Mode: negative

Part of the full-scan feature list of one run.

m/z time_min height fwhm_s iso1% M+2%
734.076 4.27 1.6e2 5 - -
698.084 4.27 1.3e2 4 64 -
591.137 4.28 1.3e2 4 - -
607.131 4.28 5.3e1 7 - -
1217.337 4.30 2.1e3 6 57 26
623.165 4.32 2.5e4 4 30 -
1247.349 4.32 9.6e3 3 - -
625.183 4.32 1.5e3 5 - -
1249.357 4.32 1.4e3 3 - -
766.062 4.32 3.7e2 4 - -
772.101 4.32 3.3e2 4 - -
768.065 4.32 3.3e2 4 - -
727.094 4.32 1.5e2 4 - -
726.097 4.32 1.1e2 4 - -
873.021 4.32 8.2e1 5 - -
724.098 4.32 5.9e1 5 - -
945.312 4.32 2.0e1 5 - -
739.213 4.34 3.6e2 3 - -
385.189 4.34 9.0e1 3 - -
609.150 4.35 2.3e3 4 34 10
711.079 4.35 1.7e2 8 - -
752.045 4.35 6.7e1 3 - -
757.044 4.35 4.7e1 3 - -
756.026 4.35 2.9e1 4 - -
250.945 4.37 2.7e1 26 - -
769.227 4.40 2.3e2 8 - -
461.105 4.40 2.5e1 7 - -
593.155 4.42 1.1e3 4 35 8
733.049 4.42 2.6e1 6 - -
248.940 4.44 2.4e1 29 - -
164.897 4.45 4.7e1 33 - -
146.901 4.49 2.9e1 18 - -
431.198 4.52 4.2e2 8 25 -
304.785 4.52 2.1e1 8 - -
578.170 4.59 4.4e3 4 20 -
725.086 4.59 6.5e2 3 - -
679.089 4.59 6.2e2 4 30 52
723.060 4.59 6.1e2 5 26 -
721.056 4.59 4.2e2 4 73 -
720.058 4.59 3.8e2 4 - -
727.093 4.59 2.7e2 3 - -
719.060 4.59 2.4e2 4 - -
677.088 4.59 2.3e2 5 - -
783.013 4.59 5.7e1 5 - -
673.089 4.59 4.7e1 3 - -
577.159 4.61 2.1e4 4 - -
676.077 4.61 1.4e2 7 - -
823.997 4.61 5.8e1 5 - -
607.171 4.66 1.4e4 3 - -
608.183 4.66 3.7e3 4 - -
1215.355 4.66 1.9e3 3 - -
755.102 4.66 9.6e2 3 34 -
607.777 4.66 5.3e2 3 - -
753.066 4.66 4.4e2 4 - -
750.066 4.66 3.0e2 6 - -
752.069 4.66 2.7e2 3 - -
709.101 4.66 2.4e2 3 - -
747.067 4.66 1.9e2 6 - -
707.096 4.66 1.9e2 4 35 -
748.088 4.66 1.6e2 3 - -
857.022 4.66 1.0e2 4 - -
463.090 4.66 7.1e1 4 - -
853.998 4.66 5.0e1 6 - -
852.992 4.66 4.0e1 6 - -
963.312 4.66 2.7e1 9 - -
496.253 4.73 3.4e1 6 - -
761.266 4.74 1.8e1 10 - -
304.795 4.76 2.1e1 10 - -
144.901 4.76 2.0e1 8 - -
145.898 4.78 2.0e1 21 - -
223.061 4.85 5.5e2 5 - -
250.944 4.85 2.8e1 26 - -
339.074 4.86 2.0e2 3 - -
224.067 4.86 1.6e2 5 - -
735.078 4.86 1.6e2 5 - -
438.998 4.86 4.7e1 5 - -
250.948 4.93 2.3e1 9 - -
133.014 4.95 6.2e1 5 - -
143.900 4.95 2.6e1 74 - -
248.939 4.98 2.5e1 8 - -
140.901 4.98 2.1e1 49 - -
158.895 5.02 4.6e1 24 - -
1058.412 5.03 4.0e2 4 61 22
140.899 5.07 1.9e1 13 - -
415.202 5.10 9.0e1 3 - -
250.939 5.12 2.4e1 8 - -
137.008 5.15 2.1e1 17 - -
246.936 5.17 1.8e1 11 - -
248.939 5.22 3.0e1 24 - -
158.895 5.27 4.1e1 11 - -
246.939 5.27 2.4e1 28 - -
837.327 5.32 5.4e1 5 - -
164.896 5.32 5.0e1 121 - -
302.784 5.36 1.9e1 8 - -
250.945 5.37 3.1e1 18 - -
144.899 5.37 2.8e1 27 - -
145.900 5.41 1.9e1 21 - -
896.349 5.44 5.9e1 7 - -
148.901 5.44 1.9e1 9 - -
419.135 5.51 2.1e1 6 - -
720.285 5.58 2.1e2 6 49 14
690.280 5.59 2.4e1 4 - -
137.010 5.61 2.3e1 10 - -
115.921 5.61 2.1e1 40 - -
144.901 5.66 2.8e1 17 - -
140.901 5.66 2.6e1 9 - -
599.253 5.68 5.9e1 3 - -
587.172 5.68 5.2e1 9 18 -
371.176 5.68 2.5e1 4 - -
302.786 5.70 1.9e1 5 - -
601.269 5.71 3.1e2 6 22 20
663.270 5.71 1.6e2 5 - -
647.274 5.71 9.1e1 3 - -
775.318 5.71 5.4e1 5 - -
471.121 5.71 4.1e1 4 - -
146.899 5.71 4.0e1 39 - -
659.181 5.71 2.3e1 8 - -
619.311 5.71 2.2e1 6 - -
158.893 5.73 4.0e1 40 - -
304.788 5.73 2.0e1 10 - -
507.288 5.75 2.8e1 4 - -
807.317 5.76 4.6e1 5 - -
557.120 5.82 5.3e1 3 - -
250.943 5.82 2.0e1 17 - -
246.936 5.85 2.0e1 11 - -
137.011 5.87 2.8e1 27 - -
563.306 5.90 2.5e1 6 - -
159.895 5.92 6.7e1 293 - -
734.299 5.93 1.6e3 4 44 12
790.220 5.93 1.5e2 5 - -
732.279 5.93 1.4e2 5 52 -
792.218 5.93 7.5e1 5 - -
748.273 5.93 6.2e1 7 - -
750.280 5.93 4.2e1 6 - -
864.197 5.93 2.7e1 6 - -
519.316 5.93 2.6e1 9 - -
717.258 5.93 2.1e1 3 - -
704.292 5.95 1.4e2 6 56 -
248.943 5.95 2.0e1 28 - -
156.896 5.97 5.9e1 198 - -
633.253 5.97 2.8e1 5 - -
302.790 6.00 2.1e1 19 - -
661.250 6.02 1.9e1 20 - -
327.223 6.04 3.1e1 5 - -
661.266 6.05 1.8e1 7 - -
148.904 6.09 2.4e1 12 - -
305.791 6.09 2.0e1 24 - -
158.895 6.16 3.7e1 69 - -
621.279 6.17 6.9e1 8 - -
143.900 6.19 2.7e1 54 - -
250.947 6.22 2.8e1 15 - -
305.788 6.24 1.9e1 7 - -
145.899 6.26 2.0e1 15 - -
144.897 6.31 2.3e1 28 - -
641.117 6.33 2.7e1 7 - -
190.892 6.33 2.3e1 12 - -
223.098 6.34 6.3e1 7 - -
179.109 6.36 1.1e2 5 - -
339.112 6.36 6.4e1 6 - -
453.217 6.36 6.2e1 5 - -
553.124 6.36 2.6e1 9 - -
745.035 6.36 2.4e1 7 - -
668.079 6.36 2.0e1 6 - -
629.271 6.38 2.3e2 6 39 21
688.295 6.38 4.1e1 6 - -
629.266 6.39 2.6e2 6 34 18
160.894 6.39 6.7e1 290 - -
675.276 6.39 4.8e1 4 - -
647.282 6.39 2.5e1 5 - -
148.903 6.39 2.5e1 15 - -
304.788 6.39 2.3e1 19 - -
685.189 6.41 2.1e1 6 - -
161.893 6.44 3.5e1 8 - -
144.899 6.44 2.8e1 35 - -
344.862 6.44 1.9e1 15 - -
250.948 6.48 2.1e1 6 - -
145.901 6.58 2.0e1 15 - -
179.108 6.60 3.2e1 5 - -
661.258 6.68 8.3e1 6 29 -
617.266 6.68 3.2e1 5 - -
246.939 6.70 2.1e1 8 - -
248.942 6.70 1.9e1 37 - -
190.894 6.75 2.2e1 10 - -
140.902 6.77 2.2e1 37 - -
146.900 6.80 3.9e1 182 - -
517.269 6.84 2.1e1 7 - -
304.790 6.89 2.5e1 8 - -
145.900 6.89 1.9e1 14 - -
143.901 6.90 2.6e1 24 - -
144.894 6.90 2.1e1 8 - -
303.787 7.02 1.9e1 10 - -
246.936 7.04 1.8e1 11 - -
246.944 7.06 2.1e1 9 - -
304.795 7.09 1.9e1 19 - -
327.219 7.11 3.9e1 11 - -
137.009 7.18 2.0e1 19 - -
663.334 7.19 3.0e1 9 - -
248.943 7.26 2.2e1 10 - -
158.894 7.28 3.7e1 30 - -
144.900 7.28 2.2e1 19 - -
